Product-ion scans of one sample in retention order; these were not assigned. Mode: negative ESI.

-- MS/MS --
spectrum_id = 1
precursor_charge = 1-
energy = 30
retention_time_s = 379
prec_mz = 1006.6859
Ion m/z	RelativeIntensity (%)
73.029	7
281.248	100
288.293	75
435.907	10
478.289	15
485.338	14
666.459	9

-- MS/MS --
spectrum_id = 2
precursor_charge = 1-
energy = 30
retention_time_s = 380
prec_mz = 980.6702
Ion m/z	RelativeIntensity (%)
183.198	4
196.038	5
255.233	100
281.130	4
286.844	5
288.292	8
452.277	41

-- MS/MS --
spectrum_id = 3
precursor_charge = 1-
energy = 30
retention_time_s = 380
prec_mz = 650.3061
Ion m/z	RelativeIntensity (%)
128.959	35
141.846	16
281.249	100
426.715	23
449.748	19
506.323	38

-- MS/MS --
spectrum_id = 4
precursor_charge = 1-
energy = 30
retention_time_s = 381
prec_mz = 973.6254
Ion m/z	RelativeIntensity (%)
140.011	2
196.038	4
255.233	100
281.249	10
307.997	2
452.278	37
478.295	2
523.737	3
614.017	2
934.107	3

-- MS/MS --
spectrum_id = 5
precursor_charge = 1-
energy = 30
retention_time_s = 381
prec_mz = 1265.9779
Ion m/z	RelativeIntensity (%)
63.026	61
74.898	65
91.006	67
145.172	72
197.135	74
354.863	90
822.358	100
1160.784	84
1202.759	87

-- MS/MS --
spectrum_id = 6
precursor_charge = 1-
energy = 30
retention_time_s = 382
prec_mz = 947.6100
Ion m/z	RelativeIntensity (%)
255.233	100
426.774	5
452.280	40
521.581	5
896.816	6

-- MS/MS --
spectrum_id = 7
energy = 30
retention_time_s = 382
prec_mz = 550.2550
Ion m/z	RelativeIntensity (%)
61.988	4
96.960	16
104.902	2
140.012	4
196.039	9
255.233	100
277.167	3
298.947	2
299.148	3
452.279	33
507.955	3

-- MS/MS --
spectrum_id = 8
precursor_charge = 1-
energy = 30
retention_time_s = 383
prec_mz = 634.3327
Ion m/z	RelativeIntensity (%)
73.946	3
112.986	100
115.921	10
158.975	5
184.230	3
227.885	3
281.250	3
300.148	3

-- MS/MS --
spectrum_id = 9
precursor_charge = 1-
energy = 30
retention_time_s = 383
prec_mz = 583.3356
Ion m/z	RelativeIntensity (%)
61.988	100
163.976	3
196.038	6
197.978	3
281.250	3
288.293	3
335.266	3

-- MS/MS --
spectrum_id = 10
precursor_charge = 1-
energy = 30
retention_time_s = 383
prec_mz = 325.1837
Ion m/z	RelativeIntensity (%)
77.994	1
156.898	1
183.012	7
325.184	100

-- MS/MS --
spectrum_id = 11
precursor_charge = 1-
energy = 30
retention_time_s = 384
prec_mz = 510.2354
Ion m/z	RelativeIntensity (%)
67.064	3
90.983	4
196.037	7
255.233	100
281.250	4
282.252	7
452.276	19
510.233	5

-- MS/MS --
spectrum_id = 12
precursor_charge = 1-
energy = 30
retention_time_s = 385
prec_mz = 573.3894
Ion m/z	RelativeIntensity (%)
78.959	3
224.069	9
288.292	100
513.369	38

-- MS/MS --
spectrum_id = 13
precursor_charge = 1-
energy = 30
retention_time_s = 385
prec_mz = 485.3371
Ion m/z	RelativeIntensity (%)
196.038	4
288.292	100
485.338	7

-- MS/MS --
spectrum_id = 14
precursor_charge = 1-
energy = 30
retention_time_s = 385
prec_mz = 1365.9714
Ion m/z	RelativeIntensity (%)
60.901	67
62.977	71
68.078	66
143.858	74
341.887	75
362.714	88
1135.426	93
1176.872	100

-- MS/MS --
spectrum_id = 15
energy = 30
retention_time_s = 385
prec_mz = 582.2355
Ion m/z	RelativeIntensity (%)
57.964	6
78.959	43
149.039	7
155.929	8
164.927	33
169.861	9
196.037	69
223.963	10
254.951	8
255.233	18
298.000	31
321.396	9
375.161	17
536.232	100

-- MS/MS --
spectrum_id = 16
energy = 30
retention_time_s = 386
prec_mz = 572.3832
Ion m/z	RelativeIntensity (%)
78.959	9
96.960	11
105.012	5
196.039	10
224.068	6
255.233	98
256.236	7
263.209	5
287.286	100
288.292	56
452.279	35
452.995	5
512.361	43
513.368	20

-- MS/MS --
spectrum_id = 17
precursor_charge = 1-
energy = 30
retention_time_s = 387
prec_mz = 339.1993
Ion m/z	RelativeIntensity (%)
125.026	1
182.998	1
183.012	6
275.053	1
310.679	1
334.145	1
339.200	100

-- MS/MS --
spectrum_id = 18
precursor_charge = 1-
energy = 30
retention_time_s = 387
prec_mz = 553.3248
Ion m/z	RelativeIntensity (%)
140.012	3
152.996	2
196.038	10
255.233	7
288.259	2
288.292	100
288.326	2
485.338	29

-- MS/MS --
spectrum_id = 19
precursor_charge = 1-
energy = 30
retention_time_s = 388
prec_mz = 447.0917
Ion m/z	RelativeIntensity (%)
94.997	15
96.992	41
105.018	20
155.015	61
173.024	15
175.021	48
225.008	46
231.012	12
309.039	10
311.035	18
329.046	100
359.108	11
416.774	11

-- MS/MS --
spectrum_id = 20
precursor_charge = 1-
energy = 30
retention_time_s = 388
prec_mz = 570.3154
Ion m/z	RelativeIntensity (%)
61.988	22
128.852	3
144.916	3
165.185	3
196.039	6
247.115	3
288.292	100
289.296	13
459.300	3
485.338	17
486.340	4
535.315	3
564.210	3
570.313	13

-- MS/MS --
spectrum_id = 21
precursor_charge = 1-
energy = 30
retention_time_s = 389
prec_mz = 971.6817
Ion m/z	RelativeIntensity (%)
50.924	2
102.972	3
125.854	3
196.038	12
234.920	3
288.292	100
288.322	5
289.298	4
447.037	3
459.714	4
485.337	44

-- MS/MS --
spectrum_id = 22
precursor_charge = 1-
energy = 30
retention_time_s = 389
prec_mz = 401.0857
Ion m/z	RelativeIntensity (%)
96.992	67
105.018	29
133.013	28
135.008	14
155.014	100
175.020	27
337.754	15

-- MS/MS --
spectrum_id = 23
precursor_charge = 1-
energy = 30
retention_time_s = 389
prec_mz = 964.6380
Ion m/z	RelativeIntensity (%)
196.038	8
281.248	100
288.292	89
478.294	38
481.973	4
485.338	24

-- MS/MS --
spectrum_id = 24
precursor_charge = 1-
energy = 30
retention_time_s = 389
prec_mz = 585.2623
Ion m/z	RelativeIntensity (%)
52.919	13
61.988	17
78.959	100
115.921	15
141.961	19
152.996	96
179.893	33
196.894	29
205.934	17
288.293	99
299.259	79
300.263	36
434.693	19
585.260	84

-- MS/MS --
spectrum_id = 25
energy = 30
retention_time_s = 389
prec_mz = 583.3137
Ion m/z	RelativeIntensity (%)
59.013	3
61.988	21
78.959	3
96.960	20
196.038	11
288.292	100
485.336	34

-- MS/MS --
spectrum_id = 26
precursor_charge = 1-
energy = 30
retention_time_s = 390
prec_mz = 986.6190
Ion m/z	RelativeIntensity (%)
78.959	9
92.871	8
146.929	9
196.037	10
212.863	8
260.726	8
281.249	100
288.292	78
422.414	10
478.294	21
485.336	18
493.751	9
879.106	12
918.643	11

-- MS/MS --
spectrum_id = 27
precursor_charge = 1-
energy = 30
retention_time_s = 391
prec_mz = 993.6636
Ion m/z	RelativeIntensity (%)
72.046	5
128.167	5
196.038	8
219.154	4
288.292	100
485.336	40
656.930	5
896.758	6
931.081	5

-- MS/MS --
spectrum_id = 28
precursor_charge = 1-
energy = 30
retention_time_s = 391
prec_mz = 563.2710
Ion m/z	RelativeIntensity (%)
61.988	25
68.095	2
78.959	3
121.980	2
196.038	12
214.048	3
281.248	100
282.252	11
288.293	11
478.292	22
518.772	3
563.268	13

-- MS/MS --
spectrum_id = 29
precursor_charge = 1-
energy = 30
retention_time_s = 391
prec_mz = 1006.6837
Ion m/z	RelativeIntensity (%)
64.947	8
196.038	13
274.131	9
281.249	35
288.293	100
384.043	9
391.949	9
443.293	8
485.338	40
576.579	10
678.278	9
712.695	11
847.910	11
848.809	9

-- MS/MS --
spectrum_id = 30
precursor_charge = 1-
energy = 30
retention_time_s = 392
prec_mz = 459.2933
Ion m/z	RelativeIntensity (%)
51.035	3
71.096	2
108.044	2
182.958	2
256.978	2
273.841	2
308.117	2
359.900	2
373.184	7
459.294	100

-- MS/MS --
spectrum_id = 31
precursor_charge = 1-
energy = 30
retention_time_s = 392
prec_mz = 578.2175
Ion m/z	RelativeIntensity (%)
78.959	68
141.960	18
152.996	100
179.892	16
196.895	44
235.917	11
277.812	11
281.249	54
282.252	15
283.254	12
377.984	12
472.453	12
509.888	12
578.215	51

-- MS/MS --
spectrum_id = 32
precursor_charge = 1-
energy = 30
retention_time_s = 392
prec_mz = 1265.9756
Ion m/z	RelativeIntensity (%)
50.984	59
82.118	71
383.289	87
391.908	93
449.313	88
644.435	100

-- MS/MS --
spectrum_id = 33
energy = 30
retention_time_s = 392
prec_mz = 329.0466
Ion m/z	RelativeIntensity (%)
96.993	71
142.086	65
155.014	100
159.030	64
159.893	64
169.862	60
182.089	67
231.012	87
329.048	61

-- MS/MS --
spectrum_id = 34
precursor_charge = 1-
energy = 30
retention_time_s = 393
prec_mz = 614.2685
Ion m/z	RelativeIntensity (%)
78.959	6
140.012	4
159.842	4
196.038	8
199.929	4
269.845	4
281.248	100
309.210	4
315.282	4
353.174	4
431.872	4
478.293	44

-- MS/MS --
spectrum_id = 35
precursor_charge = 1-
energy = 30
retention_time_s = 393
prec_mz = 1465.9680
Ion m/z	RelativeIntensity (%)
54.025	68
78.070	75
227.960	90
245.917	85
281.250	83
294.210	80
918.621	100

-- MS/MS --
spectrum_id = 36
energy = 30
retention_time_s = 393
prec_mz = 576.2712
Ion m/z	RelativeIntensity (%)
61.988	3
78.959	5
96.960	19
96.970	6
155.963	3
157.185	3
196.038	10
281.248	100
478.292	30

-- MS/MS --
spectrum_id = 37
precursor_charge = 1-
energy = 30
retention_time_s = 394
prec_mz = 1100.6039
Ion m/z	RelativeIntensity (%)
68.921	8
74.882	6
78.959	8
88.884	8
152.996	20
235.197	9
241.012	37
252.213	8
283.264	63
322.112	9
417.888	11
599.320	100

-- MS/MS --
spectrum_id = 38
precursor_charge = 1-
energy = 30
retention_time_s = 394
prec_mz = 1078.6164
Ion m/z	RelativeIntensity (%)
78.959	4
152.996	38
188.795	4
241.010	31
283.265	53
315.049	6
353.930	4
518.416	5
599.319	100
664.277	5
728.850	5

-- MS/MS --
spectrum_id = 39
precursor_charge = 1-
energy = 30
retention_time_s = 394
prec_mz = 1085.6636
Ion m/z	RelativeIntensity (%)
72.931	6
94.976	6
105.026	6
152.996	29
241.013	30
259.830	7
283.264	53
308.863	7
315.048	8
457.404	7
481.279	7
522.095	7
599.318	100
613.764	8

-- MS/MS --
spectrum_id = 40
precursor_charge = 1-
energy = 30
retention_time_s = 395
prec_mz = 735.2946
Ion m/z	RelativeIntensity (%)
78.959	11
133.098	8
142.067	10
142.832	9
152.995	60
215.258	9
241.011	36
283.263	89
315.049	20
418.292	11
533.350	10
599.317	100

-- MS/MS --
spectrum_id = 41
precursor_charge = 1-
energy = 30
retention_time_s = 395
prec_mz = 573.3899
Ion m/z	RelativeIntensity (%)
224.069	9
288.292	100
513.369	40

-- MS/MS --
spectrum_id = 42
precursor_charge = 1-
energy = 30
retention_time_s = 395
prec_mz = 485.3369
Ion m/z	RelativeIntensity (%)
78.959	3
140.011	3
196.038	10
214.048	2
288.292	100
485.337	17

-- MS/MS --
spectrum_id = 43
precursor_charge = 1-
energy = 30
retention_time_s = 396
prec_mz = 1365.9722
Ion m/z	RelativeIntensity (%)
52.025	49
351.015	75
533.462	74
798.128	75
811.818	89
1165.680	100

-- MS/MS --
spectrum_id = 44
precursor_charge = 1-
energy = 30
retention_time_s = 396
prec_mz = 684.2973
Ion m/z	RelativeIntensity (%)
78.959	9
152.996	52
241.012	31
283.264	89
283.295	7
284.267	17
315.049	15
337.994	4
353.962	5
464.488	4
599.319	100
600.321	16

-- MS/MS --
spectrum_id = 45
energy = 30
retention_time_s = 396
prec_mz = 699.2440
Ion m/z	RelativeIntensity (%)
78.959	38
115.921	20
116.928	20
180.899	18
196.895	34
312.943	28
388.752	22
503.179	21
513.762	21
599.316	25
599.794	19
653.232	28
685.229	27
699.236	100

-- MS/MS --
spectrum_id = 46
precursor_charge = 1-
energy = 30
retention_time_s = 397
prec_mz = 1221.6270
Ion m/z	RelativeIntensity (%)
135.045	7
149.131	7
152.996	45
176.860	8
200.038	7
238.267	9
241.012	36
283.264	69
315.052	11
376.452	10
399.344	8
500.874	8
599.320	100

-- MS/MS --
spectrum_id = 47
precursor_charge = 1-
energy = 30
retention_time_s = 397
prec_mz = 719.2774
Ion m/z	RelativeIntensity (%)
58.047	5
90.023	6
152.996	37
241.012	32
270.022	6
283.196	7
283.264	65
315.048	15
599.320	100

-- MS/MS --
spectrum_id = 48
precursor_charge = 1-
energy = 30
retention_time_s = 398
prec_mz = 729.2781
Ion m/z	RelativeIntensity (%)
57.080	10
78.959	13
177.964	11
180.922	18
236.948	50
245.937	14
324.964	16
371.006	49
417.010	100
421.782	13
681.382	15

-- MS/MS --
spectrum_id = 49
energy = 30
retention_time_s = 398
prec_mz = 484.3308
Ion m/z	RelativeIntensity (%)
134.979	2
140.011	3
196.038	13
264.963	3
287.286	100
288.293	19
336.960	2
484.332	18

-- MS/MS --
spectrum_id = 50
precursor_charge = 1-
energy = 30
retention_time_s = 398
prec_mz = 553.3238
Ion m/z	RelativeIntensity (%)
72.039	3
134.087	3
196.038	7
288.293	100
296.952	3
485.336	36

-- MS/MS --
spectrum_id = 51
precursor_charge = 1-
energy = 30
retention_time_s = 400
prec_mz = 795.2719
Ion m/z	RelativeIntensity (%)
100.934	3
115.921	100
158.976	47
170.030	3
321.991	3

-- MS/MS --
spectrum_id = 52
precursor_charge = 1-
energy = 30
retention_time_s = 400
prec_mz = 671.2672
Ion m/z	RelativeIntensity (%)
100.863	76
127.169	70
328.919	79
538.532	100

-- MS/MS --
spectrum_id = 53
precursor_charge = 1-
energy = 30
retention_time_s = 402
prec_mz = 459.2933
Ion m/z	RelativeIntensity (%)
51.032	1
51.035	4
359.168	2
373.183	8
387.199	1
406.183	3
459.294	100

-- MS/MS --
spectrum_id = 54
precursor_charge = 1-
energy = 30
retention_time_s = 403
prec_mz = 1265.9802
Ion m/z	RelativeIntensity (%)
90.039	67
204.131	76
330.849	83
364.226	71
639.334	71
767.435	100
899.088	85

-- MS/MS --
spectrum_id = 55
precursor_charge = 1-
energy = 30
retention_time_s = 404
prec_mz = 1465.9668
Ion m/z	RelativeIntensity (%)
65.906	74
110.069	89
146.914	90
163.178	81
182.003	95
183.940	83
279.232	91
293.759	100
760.605	99
1392.371	97

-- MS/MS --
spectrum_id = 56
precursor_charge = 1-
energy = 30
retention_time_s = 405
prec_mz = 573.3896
Ion m/z	RelativeIntensity (%)
51.989	3
103.128	3
108.008	3
224.070	5
224.841	4
258.880	4
288.293	100
355.785	4
513.366	49

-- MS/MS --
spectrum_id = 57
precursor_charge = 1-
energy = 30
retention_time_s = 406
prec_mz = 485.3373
Ion m/z	RelativeIntensity (%)
75.935	2
78.959	4
143.149	3
193.872	3
196.038	5
274.697	3
288.292	37
289.296	100
331.152	3

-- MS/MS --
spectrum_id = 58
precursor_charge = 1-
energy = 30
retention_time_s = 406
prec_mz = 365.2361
Ion m/z	RelativeIntensity (%)
96.960	18
177.083	2
241.107	2
297.154	3
365.236	100

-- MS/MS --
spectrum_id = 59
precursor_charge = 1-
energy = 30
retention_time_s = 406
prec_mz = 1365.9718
Ion m/z	RelativeIntensity (%)
57.951	57
141.059	65
264.887	67
310.377	75
327.960	79
341.808	73
1067.623	89
1196.454	84
1201.192	100

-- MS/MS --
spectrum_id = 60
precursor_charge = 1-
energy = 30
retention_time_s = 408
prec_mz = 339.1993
Ion m/z	RelativeIntensity (%)
74.100	2
168.962	2
183.012	7
243.897	2
339.199	100

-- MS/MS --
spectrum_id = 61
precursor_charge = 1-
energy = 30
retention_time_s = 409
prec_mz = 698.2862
Ion m/z	RelativeIntensity (%)
61.988	100
79.007	4
107.097	4
206.847	4
255.124	4
344.185	4
510.969	5

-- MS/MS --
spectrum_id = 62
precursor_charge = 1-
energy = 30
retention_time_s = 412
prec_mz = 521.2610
Ion m/z	RelativeIntensity (%)
51.038	4
61.988	20
78.959	36
140.012	32
169.916	5
196.038	43
239.238	33
254.836	5
433.262	6
436.284	100
437.285	8
521.259	25

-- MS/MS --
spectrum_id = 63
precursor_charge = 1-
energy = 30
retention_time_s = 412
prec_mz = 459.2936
Ion m/z	RelativeIntensity (%)
51.032	1
51.035	5
207.008	1
255.054	1
337.128	1
359.167	1
373.184	4
396.875	1
406.180	1
459.293	100

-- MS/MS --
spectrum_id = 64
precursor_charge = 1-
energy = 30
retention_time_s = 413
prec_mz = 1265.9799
Ion m/z	RelativeIntensity (%)
55.906	56
58.021	62
73.959	72
97.032	68
142.842	78
261.934	90
268.770	83
631.735	92
702.114	91
740.599	100

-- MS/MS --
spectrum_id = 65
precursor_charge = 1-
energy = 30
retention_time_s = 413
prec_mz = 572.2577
Ion m/z	RelativeIntensity (%)
61.988	3
78.959	13
96.960	3
140.012	6
152.996	3
196.037	26
199.144	3
239.238	16
316.144	3
364.133	3
375.227	4
436.283	100
557.485	3

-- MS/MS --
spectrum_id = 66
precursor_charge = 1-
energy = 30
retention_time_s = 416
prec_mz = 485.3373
Ion m/z	RelativeIntensity (%)
78.959	4
140.012	2
196.038	10
288.292	100
288.319	2
288.325	2
426.929	2
485.338	14

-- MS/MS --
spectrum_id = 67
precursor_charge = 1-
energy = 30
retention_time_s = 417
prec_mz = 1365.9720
Ion m/z	RelativeIntensity (%)
446.216	85
448.882	88
564.467	73
1243.292	100

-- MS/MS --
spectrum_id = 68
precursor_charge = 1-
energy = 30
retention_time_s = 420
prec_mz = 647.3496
Ion m/z	RelativeIntensity (%)
78.959	100
96.969	26
240.155	6
283.268	7
357.089	44
647.351	46

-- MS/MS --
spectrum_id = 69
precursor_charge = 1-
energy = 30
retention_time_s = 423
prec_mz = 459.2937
Ion m/z	RelativeIntensity (%)
51.033	1
51.035	4
252.012	1
359.166	1
360.177	1
373.185	6
406.181	2
445.425	1
459.294	100

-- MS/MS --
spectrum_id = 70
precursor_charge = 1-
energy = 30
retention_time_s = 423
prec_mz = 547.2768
Ion m/z	RelativeIntensity (%)
61.988	30
78.959	36
94.984	5
138.999	5
140.012	24
196.038	52
265.253	19
291.365	6
312.380	6
415.274	6
462.299	100
463.302	20
529.883	5
547.277	9

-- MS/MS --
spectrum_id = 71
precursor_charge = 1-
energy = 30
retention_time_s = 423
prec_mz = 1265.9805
Ion m/z	RelativeIntensity (%)
156.041	78
184.954	100
295.935	91
744.110	92
809.098	92

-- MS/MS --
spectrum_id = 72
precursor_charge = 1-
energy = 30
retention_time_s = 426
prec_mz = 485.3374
Ion m/z	RelativeIntensity (%)
70.923	3
73.969	2
77.081	3
196.038	4
288.293	100
485.336	15

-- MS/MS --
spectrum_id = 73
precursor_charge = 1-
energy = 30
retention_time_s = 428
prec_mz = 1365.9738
Ion m/z	RelativeIntensity (%)
56.084	71
73.037	63
75.915	72
156.156	79
164.079	88
323.010	92
551.792	90
628.066	86
793.769	100
1285.034	99

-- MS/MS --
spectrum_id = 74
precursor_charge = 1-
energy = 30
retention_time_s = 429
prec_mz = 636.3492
Ion m/z	RelativeIntensity (%)
112.985	100
113.024	12
145.050	6
283.264	23
516.738	6

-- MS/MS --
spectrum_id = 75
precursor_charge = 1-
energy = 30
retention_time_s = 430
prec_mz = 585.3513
Ion m/z	RelativeIntensity (%)
53.913	4
61.988	100
74.843	5
109.404	5
184.615	5
203.442	5

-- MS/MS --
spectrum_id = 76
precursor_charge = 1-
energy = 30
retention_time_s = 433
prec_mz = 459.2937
Ion m/z	RelativeIntensity (%)
51.032	1
51.035	4
51.066	1
359.169	1
373.184	5
459.294	100

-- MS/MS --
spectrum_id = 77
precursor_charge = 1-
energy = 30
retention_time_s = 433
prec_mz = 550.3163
Ion m/z	RelativeIntensity (%)
61.988	100
252.316	4
424.919	4
468.215	5

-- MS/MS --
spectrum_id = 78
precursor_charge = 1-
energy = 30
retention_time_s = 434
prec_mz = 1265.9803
Ion m/z	RelativeIntensity (%)
113.987	70
115.971	73
248.836	71
540.641	87
681.404	100
708.269	89
908.651	90
1148.573	90

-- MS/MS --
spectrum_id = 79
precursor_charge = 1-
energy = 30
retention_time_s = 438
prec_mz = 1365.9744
Ion m/z	RelativeIntensity (%)
168.167	83
288.952	79
352.988	89
360.400	79
439.952	74
563.914	100
809.335	96

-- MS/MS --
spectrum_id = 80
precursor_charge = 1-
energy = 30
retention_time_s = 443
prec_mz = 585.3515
Ion m/z	RelativeIntensity (%)
61.988	100
146.812	2
283.262	2

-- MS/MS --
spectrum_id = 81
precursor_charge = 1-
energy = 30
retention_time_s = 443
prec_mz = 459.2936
Ion m/z	RelativeIntensity (%)
51.035	3
65.095	2
91.887	2
119.153	2
265.786	2
406.178	3
459.294	100

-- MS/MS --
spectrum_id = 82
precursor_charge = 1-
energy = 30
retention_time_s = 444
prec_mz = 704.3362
Ion m/z	RelativeIntensity (%)
96.970	9
112.986	100
136.864	2
139.080	2
139.831	2
178.979	2
180.973	3
208.921	2
231.880	2
235.204	2
352.768	2
429.012	2
565.031	3

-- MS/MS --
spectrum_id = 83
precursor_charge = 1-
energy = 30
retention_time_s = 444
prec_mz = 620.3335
Ion m/z	RelativeIntensity (%)
78.959	28
96.960	32
96.969	100
283.265	2
392.077	2

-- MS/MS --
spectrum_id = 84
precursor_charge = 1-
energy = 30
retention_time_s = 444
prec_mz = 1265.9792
Ion m/z	RelativeIntensity (%)
70.943	79
87.886	78
141.904	79
425.861	76
463.760	72
508.028	85
1156.780	100

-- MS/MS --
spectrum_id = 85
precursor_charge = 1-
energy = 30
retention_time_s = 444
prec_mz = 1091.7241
Ion m/z	RelativeIntensity (%)
224.069	9
283.264	100
508.340	58
568.359	6

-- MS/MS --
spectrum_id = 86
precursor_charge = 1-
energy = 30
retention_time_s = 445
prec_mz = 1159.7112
Ion m/z	RelativeIntensity (%)
112.986	100
226.029	6
283.264	13
508.337	10
660.695	8
756.879	7
857.146	7
897.661	8
1113.867	7

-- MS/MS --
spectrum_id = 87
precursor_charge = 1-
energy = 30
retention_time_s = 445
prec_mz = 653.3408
Ion m/z	RelativeIntensity (%)
61.988	100
128.959	13
129.976	51
283.264	6
357.248	4
397.310	4
509.347	5
575.694	5
625.891	4

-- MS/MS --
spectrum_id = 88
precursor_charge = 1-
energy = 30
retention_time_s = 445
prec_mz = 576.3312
Ion m/z	RelativeIntensity (%)
61.988	100
115.148	4
461.684	4
471.792	4

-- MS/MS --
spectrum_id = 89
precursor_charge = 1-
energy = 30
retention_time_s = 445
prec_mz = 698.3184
Ion m/z	RelativeIntensity (%)
57.512	2
63.440	2
73.537	2
78.130	3
110.811	3
129.314	3
146.961	60
155.817	3
174.956	100
375.633	3

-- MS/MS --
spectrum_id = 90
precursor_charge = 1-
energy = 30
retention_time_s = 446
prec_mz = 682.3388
Ion m/z	RelativeIntensity (%)
61.968	4
73.090	3
91.022	3
115.921	100
130.983	30
158.892	4
158.977	52
322.885	4
381.811	4
413.199	5
663.093	4

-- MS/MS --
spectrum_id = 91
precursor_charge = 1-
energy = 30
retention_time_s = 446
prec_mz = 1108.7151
Ion m/z	RelativeIntensity (%)
51.951	3
61.988	100
585.355	6
881.083	5

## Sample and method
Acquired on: Thermo Q Exactive Orbitrap
Sample: run type: pooled QC; method: negative mode; treatment: Control Diet; sample source: Heart; material: Heart; chromatography: Reversed phase; Imtakt Cadenza CD-C18 (150 x 2.1mm, 3um)
Project: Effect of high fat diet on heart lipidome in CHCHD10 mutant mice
